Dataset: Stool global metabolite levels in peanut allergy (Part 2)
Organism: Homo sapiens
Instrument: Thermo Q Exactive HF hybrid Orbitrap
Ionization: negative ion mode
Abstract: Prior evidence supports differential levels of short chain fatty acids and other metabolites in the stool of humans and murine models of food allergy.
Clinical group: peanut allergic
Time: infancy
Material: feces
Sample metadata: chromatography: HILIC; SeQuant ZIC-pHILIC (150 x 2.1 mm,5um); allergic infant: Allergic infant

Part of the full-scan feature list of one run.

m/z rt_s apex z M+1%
131.0837 461 9.4e4 - -
199.1699 461 9.3e4 - -
358.1982 461 9.0e4 - -
88.0476 461 7.9e4 - -
325.1403 461 7.3e4 - -
87.0292 461 6.0e4 - -
277.1193 461 5.7e4 - -
113.0235 461 5.4e4 - -
411.2388 461 5.2e4 - -
95.9792 461 4.9e4 - -
356.1713 462 2.3e5 1 19
257.1029 462 2.2e5 - -
144.9747 462 1.9e5 - -
177.5815 462 1.5e5 2 29
382.1330 462 1.1e5 - -
285.1091 462 1.0e5 - -
242.1143 462 8.8e4 - -
330.1302 462 6.3e4 - -
114.9354 462 5.1e4 - -
162.0658 462 5.1e4 - -
333.1300 462 4.5e4 - -
264.1101 462 4.5e4 - -
548.2027 464 2.5e5 - -
213.0877 464 1.5e5 - -
171.1385 464 1.1e5 - -
155.0012 464 1.1e5 - -
143.0706 464 5.9e4 - -
324.6446 464 5.8e4 - -
129.7349 464 4.7e4 - -
130.4393 464 4.7e4 - -
310.0965 464 4.5e4 - -
522.1938 465 4.5e4 - -
408.1777 465 4.4e4 - -
192.0333 465 4.4e4 - -
427.1831 467 2.3e5 1 21
201.1127 467 1.4e5 - -
171.5583 467 8.9e4 - -
88.0474 467 7.6e4 - -
260.1140 467 7.0e4 - -
87.0586 467 5.9e4 - -
143.1070 468 2.7e5 - -
227.0918 468 1.8e5 - -
266.0893 468 1.5e5 - -
244.0821 468 1.4e5 - -
188.0741 468 1.4e5 - -
504.2199 468 1.4e5 - -
355.0992 468 1.4e5 - -
123.9880 468 1.2e5 - -
549.2059 468 9.5e4 - -
258.0982 468 8.1e4 - -
303.6299 468 7.6e4 - -
196.0721 468 7.5e4 - -
404.1459 468 7.1e4 - -
197.0563 468 7.0e4 - -
608.2690 468 6.2e4 - -
473.1654 468 5.3e4 - -
510.2208 468 4.9e4 - -
386.1568 468 4.3e4 - -
276.1086 470 3.4e5 - -
181.0977 470 3.2e5 - -
344.1248 470 1.7e5 - -
617.3031 470 1.6e5 1 46
324.1436 470 1.5e5 - -
101.0235 470 1.4e5 - -
226.0848 470 1.4e5 - -
345.1296 470 1.3e5 - -
289.1405 470 1.2e5 - -
181.0358 470 1.1e5 - -
288.0727 470 8.4e4 - -
137.5499 470 7.8e4 - -
413.2041 470 7.5e4 - -
240.0988 470 7.3e4 - -
462.1725 470 7.1e4 - -
441.1991 470 6.9e4 - -
201.5688 470 6.9e4 - -
247.0933 470 6.7e4 - -
287.1251 470 6.5e4 - -
262.0932 470 6.2e4 - -
453.1992 470 5.9e4 - -
495.7307 470 5.6e4 - -
357.1419 470 5.5e4 - -
129.0314 471 3.2e5 - -
140.0346 471 3.2e5 - -
121.0287 471 2.6e5 - -
363.1407 471 2.4e5 - -
256.0938 471 2.3e5 - -
342.1669 471 2.1e5 - -
157.1227 471 2.0e5 - -
344.1462 471 1.5e5 - -
288.1086 471 1.4e5 - -
376.1126 471 1.4e5 - -
176.0556 471 1.3e5 - -
649.2953 471 1.0e5 - -
308.1476 471 9.8e4 2 53
135.0443 471 9.0e4 - -
95.0601 471 8.8e4 - -
388.1721 471 8.5e4 - -
358.1620 471 8.4e4 - -
292.1398 471 7.8e4 - -
115.0392 471 7.3e4 - -
